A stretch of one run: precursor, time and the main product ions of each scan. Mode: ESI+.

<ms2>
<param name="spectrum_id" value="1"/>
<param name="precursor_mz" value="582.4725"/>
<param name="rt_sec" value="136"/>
<mass>83.0837 100.1129 371.2414 483.3630 522.3230 573.8729 580.6210 582.4708</mass>
<h>1 11 2 1 1 2 1 100</h>
</ms2>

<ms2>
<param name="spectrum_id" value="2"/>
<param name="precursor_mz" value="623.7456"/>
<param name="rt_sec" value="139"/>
<mass>89.0617 100.1128 133.0827 149.1064 177.1087 259.2079 278.2221 564.3641 606.4371 623.7473</mass>
<h>4 7 12 5 10 12 5 7 16 100</h>
</ms2>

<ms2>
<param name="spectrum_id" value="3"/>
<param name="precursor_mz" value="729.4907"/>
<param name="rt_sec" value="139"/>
<mass>233.1913 247.2047 277.2170 319.2267 471.3271 521.3475 609.3948 664.4638 708.4874 729.4939</mass>
<h>2 3 2 2 2 3 3 3 3 100</h>
</ms2>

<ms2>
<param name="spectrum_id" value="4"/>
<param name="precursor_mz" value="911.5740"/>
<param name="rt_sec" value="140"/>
<mass>177.1044 277.2213 894.6772 903.0527 911.5765</mass>
<h>2 5 17 21 100</h>
</ms2>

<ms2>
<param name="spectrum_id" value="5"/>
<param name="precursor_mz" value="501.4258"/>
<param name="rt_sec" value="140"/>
<mass>121.0644 133.0853 165.0905 315.1803 316.1834 371.2423 372.2460 427.3056 428.3089 484.3711</mass>
<h>15 16 15 48 83 44 100 15 67 89</h>
</ms2>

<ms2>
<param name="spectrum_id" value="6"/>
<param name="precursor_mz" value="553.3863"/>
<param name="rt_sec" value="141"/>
<mass>57.0723 133.0875 213.0955 241.1262 480.3048 488.8208 536.3693 544.8810 553.3809</mass>
<h>9 15 5 4 8 19 19 71 100</h>
</ms2>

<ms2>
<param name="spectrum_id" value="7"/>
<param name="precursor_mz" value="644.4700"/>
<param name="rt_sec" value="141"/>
<mass>95.0894 113.0959 459.2643 459.2787 515.3559 644.4744</mass>
<h>2 15 2 2 37 100</h>
</ms2>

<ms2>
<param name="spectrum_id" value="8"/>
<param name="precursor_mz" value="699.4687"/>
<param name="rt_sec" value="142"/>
<mass>121.0664 606.8914 639.2019 690.9666</mass>
<h>28 94 32 100</h>
</ms2>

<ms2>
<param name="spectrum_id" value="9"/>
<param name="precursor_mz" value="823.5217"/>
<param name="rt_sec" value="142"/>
<mass>133.0846 177.1119 233.1986 277.2180 694.4413 736.4748 806.5317 806.5714 815.0131 823.5254</mass>
<h>3 3 4 4 3 3 6 16 3 100</h>
</ms2>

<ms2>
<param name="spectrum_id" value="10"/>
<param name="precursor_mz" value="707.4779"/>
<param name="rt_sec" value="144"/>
<mass>133.0878 233.1838 321.2357 371.2555 403.2367 459.2872 620.4316 664.4517 691.4611 707.4783</mass>
<h>3 2 2 3 3 3 2 2 3 100</h>
</ms2>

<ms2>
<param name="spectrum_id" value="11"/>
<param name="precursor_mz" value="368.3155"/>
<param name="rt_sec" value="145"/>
<mass>57.0736 101.0559 121.0623 165.0923 183.1004 239.1663 278.0083 295.2238 351.2941 368.3178</mass>
<h>7 8 21 10 100 36 11 43 10 100</h>
</ms2>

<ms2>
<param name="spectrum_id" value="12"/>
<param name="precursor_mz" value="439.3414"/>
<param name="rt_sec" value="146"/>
<mass>121.0637 147.0757 165.0884 271.1573 327.2132</mass>
<h>7 14 9 100 34</h>
</ms2>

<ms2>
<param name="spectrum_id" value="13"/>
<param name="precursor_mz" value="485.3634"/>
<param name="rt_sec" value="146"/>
<mass>57.0697 133.0839 151.0944 177.1138 327.2224 429.3042 476.8348 476.8610 485.3596</mass>
<h>4 5 4 4 9 10 7 24 100</h>
</ms2>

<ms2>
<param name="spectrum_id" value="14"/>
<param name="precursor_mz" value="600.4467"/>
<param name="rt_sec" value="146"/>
<mass>95.0858 113.0959 133.0894 359.1975 415.2477 471.3273 600.4486</mass>
<h>2 23 2 2 4 37 100</h>
</ms2>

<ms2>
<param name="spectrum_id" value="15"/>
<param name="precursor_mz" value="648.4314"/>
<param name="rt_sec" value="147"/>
<mass>133.0840 177.1093 233.1893 519.3469 561.4052 630.4602 630.9095 631.4266 631.4688 648.4385</mass>
<h>7 6 4 17 6 8 8 11 23 100</h>
</ms2>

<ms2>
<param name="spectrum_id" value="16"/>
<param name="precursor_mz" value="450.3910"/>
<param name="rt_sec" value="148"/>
<mass>100.1133 147.1173 377.0876 433.1538</mass>
<h>14 6 5 100</h>
</ms2>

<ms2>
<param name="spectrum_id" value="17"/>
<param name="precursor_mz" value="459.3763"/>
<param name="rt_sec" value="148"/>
<mass>122.0718 272.1592 273.1586 274.1572 329.2209 330.2253 384.2820 385.2911 386.2897 442.3416</mass>
<h>22 41 88 43 78 81 51 52 100 50</h>
</ms2>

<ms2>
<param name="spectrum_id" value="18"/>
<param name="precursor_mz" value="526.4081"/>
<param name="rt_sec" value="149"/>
<mass>88.1130 100.1066 198.0890 327.2034 509.3866</mass>
<h>100 5 5 6 9</h>
</ms2>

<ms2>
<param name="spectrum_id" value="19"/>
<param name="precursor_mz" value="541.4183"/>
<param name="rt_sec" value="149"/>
<mass>102.1261 102.1350 177.1125 178.1179 327.1938 328.2045 437.1800 481.2442 524.4246 541.4184</mass>
<h>19 12 12 7 19 31 18 15 50 100</h>
</ms2>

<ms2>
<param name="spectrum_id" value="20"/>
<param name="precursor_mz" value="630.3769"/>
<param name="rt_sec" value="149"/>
<mass>100.1125 119.0838 133.0654 263.1216 397.2063 531.2725 613.4128 630.3779</mass>
<h>4 8 3 10 11 62 3 100</h>
</ms2>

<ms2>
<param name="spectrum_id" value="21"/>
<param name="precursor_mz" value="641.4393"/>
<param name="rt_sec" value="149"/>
<mass>133.0870 277.2159 319.2286 433.2894 477.3328 532.3845 609.3976 620.4376 632.9259 641.4390</mass>
<h>5 4 4 3 3 5 5 8 4 100</h>
</ms2>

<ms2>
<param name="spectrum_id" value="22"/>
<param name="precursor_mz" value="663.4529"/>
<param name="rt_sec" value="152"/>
<mass>133.0843 247.2076 277.2170 319.2195 389.2618 400.2342 525.1781 620.4331 645.9379 663.4528</mass>
<h>3 4 3 3 4 4 3 6 6 100</h>
</ms2>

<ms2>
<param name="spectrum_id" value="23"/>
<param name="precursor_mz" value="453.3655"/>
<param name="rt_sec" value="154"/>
<mass>59.0622 89.0596 90.0617 133.0873 134.0908 239.1497 240.1528 436.3661</mass>
<h>23 9 6 32 5 99 83 100</h>
</ms2>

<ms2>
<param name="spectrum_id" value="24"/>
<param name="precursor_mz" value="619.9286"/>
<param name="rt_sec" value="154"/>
<mass>133.0833 177.1128 277.2178 283.2040 432.2754 477.3178 491.2936 602.4088 603.4122 619.9285</mass>
<h>10 6 14 5 7 6 6 6 25 100</h>
</ms2>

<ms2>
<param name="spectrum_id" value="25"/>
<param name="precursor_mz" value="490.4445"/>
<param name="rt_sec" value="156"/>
<mass>100.1139 133.0875 309.2054 310.2042 361.2016 361.2267 473.2562 473.3315 473.3529 490.4415</mass>
<h>40 9 26 7 68 7 13 55 4 100</h>
</ms2>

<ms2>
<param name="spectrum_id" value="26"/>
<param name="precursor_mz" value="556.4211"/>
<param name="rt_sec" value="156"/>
<mass>89.0580 95.0871 113.0954 285.1317 315.1808 371.2265 427.3006 539.4005 539.4175 556.4225</mass>
<h>1 5 31 2 5 14 29 6 3 100</h>
</ms2>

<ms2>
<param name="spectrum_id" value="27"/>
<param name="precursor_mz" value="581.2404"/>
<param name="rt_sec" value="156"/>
<mass>227.0464 337.0210 337.0381 393.0861 469.1185 525.1770 581.2403</mass>
<h>1 6 3 5 6 18 100</h>
</ms2>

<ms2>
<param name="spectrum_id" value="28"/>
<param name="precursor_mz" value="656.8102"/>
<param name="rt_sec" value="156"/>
<mass>526.1786 527.1830 582.2412 583.2464 637.3052 638.3093 639.3088</mass>
<h>5 8 7 41 9 4 100</h>
</ms2>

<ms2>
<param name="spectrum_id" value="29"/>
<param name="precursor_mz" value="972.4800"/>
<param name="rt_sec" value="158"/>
<mass>581.2411 637.3032 638.3073 654.3302 972.4771</mass>
<h>18 100 6 24 12</h>
</ms2>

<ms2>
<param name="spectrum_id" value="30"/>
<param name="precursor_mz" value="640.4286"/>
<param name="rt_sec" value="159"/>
<mass>339.0252 395.0955 526.1851 527.1860 528.1844 583.2473 583.2873 584.2505 640.4375</mass>
<h>7 7 5 12 19 31 4 100 32</h>
</ms2>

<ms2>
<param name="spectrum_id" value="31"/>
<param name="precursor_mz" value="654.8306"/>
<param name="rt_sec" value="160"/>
<mass>337.0233 393.0860 525.1790 581.2409 582.2454 637.3037 638.3093</mass>
<h>7 6 21 67 6 100 17</h>
</ms2>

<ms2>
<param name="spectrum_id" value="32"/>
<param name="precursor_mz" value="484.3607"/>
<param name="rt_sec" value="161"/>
<mass>73.0308 121.0652 165.0822 177.1043 271.1519 299.1444 327.2130 355.2047 411.2767 484.3609</mass>
<h>2 3 4 2 20 15 9 2 3 100</h>
</ms2>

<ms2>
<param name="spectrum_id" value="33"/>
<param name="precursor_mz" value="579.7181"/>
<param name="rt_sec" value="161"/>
<mass>89.0619 133.0814 253.2521 265.1638 279.1525 279.2321 309.2031 544.4088 562.3913 579.7243</mass>
<h>6 10 5 6 9 13 7 6 22 100</h>
</ms2>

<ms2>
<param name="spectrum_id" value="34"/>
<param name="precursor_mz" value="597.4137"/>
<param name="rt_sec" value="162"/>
<mass>133.0855 177.1136 319.2354 321.2414 359.2032 504.8477 537.2827 548.8818 576.4126 597.4155</mass>
<h>9 9 9 7 7 7 16 13 12 100</h>
</ms2>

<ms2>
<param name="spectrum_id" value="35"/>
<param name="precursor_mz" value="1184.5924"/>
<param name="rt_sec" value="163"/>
<mass>397.1999 411.1793 531.2719 548.3014 581.2447 637.3011 654.3286 1184.5938</mass>
<h>6 5 100 6 5 25 9 47</h>
</ms2>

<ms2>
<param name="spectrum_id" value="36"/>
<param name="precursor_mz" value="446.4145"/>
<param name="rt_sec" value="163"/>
<mass>100.1109 429.2249 429.3068 446.4091</mass>
<h>28 24 100 12</h>
</ms2>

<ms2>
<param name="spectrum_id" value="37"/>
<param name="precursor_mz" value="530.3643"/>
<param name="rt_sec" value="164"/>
<mass>316.1830 521.8618</mass>
<h>78 100</h>
</ms2>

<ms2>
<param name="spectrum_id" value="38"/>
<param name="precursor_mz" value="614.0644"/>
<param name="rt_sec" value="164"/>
<mass>87.0464 89.0633 121.0639 133.0879 147.0637 165.0898 233.1897 277.2166 553.2639 614.0623</mass>
<h>11 6 6 6 17 11 8 12 13 100</h>
</ms2>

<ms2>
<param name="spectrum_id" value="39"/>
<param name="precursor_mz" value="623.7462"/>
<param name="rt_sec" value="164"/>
<mass>57.0758 117.0906 133.0856 175.1031 184.0687 233.1876 277.2169 279.2224 606.4380 623.7466</mass>
<h>2 1 3 6 4 6 12 4 8 100</h>
</ms2>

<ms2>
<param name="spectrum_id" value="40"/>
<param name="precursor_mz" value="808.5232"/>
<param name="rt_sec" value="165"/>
<mass>133.0847 165.0925 167.1001 191.1046 233.1894 277.2148 278.2104 790.4784 791.3914 791.5569</mass>
<h>51 25 30 36 78 100 33 28 28 55</h>
</ms2>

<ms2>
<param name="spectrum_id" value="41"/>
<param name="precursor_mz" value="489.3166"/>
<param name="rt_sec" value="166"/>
<mass>121.0669 133.0892 165.0896 178.1166 360.2105 472.3359 489.3195</mass>
<h>3 5 6 5 18 79 100</h>
</ms2>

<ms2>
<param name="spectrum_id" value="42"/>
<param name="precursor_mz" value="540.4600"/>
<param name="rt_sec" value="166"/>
<mass>87.0433 88.1143 89.0610 175.0883 186.0745 233.1925 277.2185 484.2298 531.3427 540.4616</mass>
<h>3 23 12 6 7 5 13 7 15 100</h>
</ms2>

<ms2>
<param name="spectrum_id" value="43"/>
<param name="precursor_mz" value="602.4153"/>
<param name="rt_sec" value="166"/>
<mass>203.1038 277.2121 459.2995 473.2528 481.7763 537.8373 585.3717 585.4427 593.9029 602.4124</mass>
<h>18 3 6 6 10 11 12 11 4 100</h>
</ms2>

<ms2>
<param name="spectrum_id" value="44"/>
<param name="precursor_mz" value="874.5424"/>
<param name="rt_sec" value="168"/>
<mass>233.1898 235.1147 277.2173 586.8384 745.2986 815.4311 838.5104 874.5480</mass>
<h>2 1 2 3 2 4 4 100</h>
</ms2>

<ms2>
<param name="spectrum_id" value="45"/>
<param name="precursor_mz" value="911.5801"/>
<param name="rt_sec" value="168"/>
<mass>57.0730 233.1866 279.1335 553.2455 553.2741 875.4661 911.5800</mass>
<h>1 2 1 2 4 2 100</h>
</ms2>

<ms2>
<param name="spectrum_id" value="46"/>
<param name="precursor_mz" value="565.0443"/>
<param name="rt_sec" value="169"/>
<mass>57.0713 89.0606 117.0887 118.0762 121.0626 133.0819 233.1877 277.2155 321.2412 565.0425</mass>
<h>7 1 2 3 3 2 15 17 3 100</h>
</ms2>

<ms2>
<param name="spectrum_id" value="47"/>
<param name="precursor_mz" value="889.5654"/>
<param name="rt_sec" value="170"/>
<mass>121.0661 133.0884 277.2224 469.7856 889.5627</mass>
<h>1 1 2 1 100</h>
</ms2>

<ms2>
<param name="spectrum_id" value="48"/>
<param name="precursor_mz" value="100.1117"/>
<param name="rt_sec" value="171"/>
<mass>55.0574 83.0874 100.1137</mass>
<h>100 90 89</h>
</ms2>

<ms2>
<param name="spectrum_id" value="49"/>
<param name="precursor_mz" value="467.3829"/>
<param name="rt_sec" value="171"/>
<mass>59.0604 294.3154 295.3280 313.3340 449.3248 467.3875</mass>
<h>5 8 34 16 28 100</h>
</ms2>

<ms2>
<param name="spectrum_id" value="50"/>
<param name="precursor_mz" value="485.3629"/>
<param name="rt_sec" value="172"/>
<mass>57.0715 133.0931 271.1486 476.8457 485.3596</mass>
<h>3 4 9 11 100</h>
</ms2>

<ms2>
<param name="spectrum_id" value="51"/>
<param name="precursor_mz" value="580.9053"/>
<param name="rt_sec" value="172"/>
<mass>57.0716 133.0838 177.1099 233.1920 278.2157 279.1464 460.2692 516.3228 572.3945 580.9011</mass>
<h>16 14 10 12 14 11 12 20 33 100</h>
</ms2>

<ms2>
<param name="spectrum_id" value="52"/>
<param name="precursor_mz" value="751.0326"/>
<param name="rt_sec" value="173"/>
<mass>121.0672 133.0860 165.0921 175.0956 177.1091 233.1896 277.2143 321.2445 742.4768 748.5989</mass>
<h>21 29 43 27 37 80 100 36 36 29</h>
</ms2>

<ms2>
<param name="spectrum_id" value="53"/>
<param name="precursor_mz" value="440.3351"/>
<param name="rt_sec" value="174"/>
<mass>73.0303 165.0952 227.1243 255.1240 283.1937 311.1759 440.3373</mass>
<h>4 5 11 25 3 10 100</h>
</ms2>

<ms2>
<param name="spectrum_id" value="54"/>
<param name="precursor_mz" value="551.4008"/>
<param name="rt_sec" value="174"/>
<mass>57.0721 121.0628 133.0869 209.1120 277.2203 430.7610 486.8269 534.2782 542.8870 551.4006</mass>
<h>4 5 6 3 4 13 20 4 9 100</h>
</ms2>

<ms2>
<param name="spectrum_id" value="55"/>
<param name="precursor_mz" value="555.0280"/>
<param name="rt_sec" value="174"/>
<mass>87.0494 103.0473 121.0601 165.0905 209.1120 233.1846 277.2245 320.2412 447.7725 555.0309</mass>
<h>4 7 3 11 8 7 4 4 3 100</h>
</ms2>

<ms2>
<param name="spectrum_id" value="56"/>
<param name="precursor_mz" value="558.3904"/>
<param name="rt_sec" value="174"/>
<mass>159.0796 203.1029 437.7656 475.0389 493.8106 541.2598 541.3499 541.3950 549.8757 558.3922</mass>
<h>3 17 16 3 4 33 14 9 19 100</h>
</ms2>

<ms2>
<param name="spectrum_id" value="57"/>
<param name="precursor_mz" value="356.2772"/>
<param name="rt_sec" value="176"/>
<mass>57.0707 121.0632 165.0946 227.1274 356.2748</mass>
<h>9 18 20 100 73</h>
</ms2>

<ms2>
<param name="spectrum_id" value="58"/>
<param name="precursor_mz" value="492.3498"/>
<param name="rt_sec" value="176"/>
<mass>57.0743 363.1840 371.7122 372.2153 427.7743 433.2660 475.2947 483.8191 483.8337 492.3439</mass>
<h>3 2 7 5 2 10 5 5 7 100</h>
</ms2>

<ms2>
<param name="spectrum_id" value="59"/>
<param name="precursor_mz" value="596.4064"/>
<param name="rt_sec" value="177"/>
<mass>133.0843 177.1084 259.2125 277.2122 300.1939 321.2426 352.7292 587.8896 587.9130 596.4061</mass>
<h>5 7 3 5 7 4 7 16 5 100</h>
</ms2>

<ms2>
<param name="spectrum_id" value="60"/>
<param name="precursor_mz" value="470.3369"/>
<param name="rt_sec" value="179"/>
<mass>87.0544 88.1137 121.0621 165.0923 271.1485 277.2133 327.2252 397.2950 397.3272 453.3536</mass>
<h>19 10 11 67 52 9 52 73 42 100</h>
</ms2>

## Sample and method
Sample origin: Rattus norvegicus
This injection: method: positive mode; treatment: rest (no exercise); material: isolated skeletal muscle mitochondria (gastrocnemius); strain: high capacity runner (HCR)
Data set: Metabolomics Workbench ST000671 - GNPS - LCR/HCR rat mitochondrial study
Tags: Metabolomics Workbench, ST000671, MS analysis
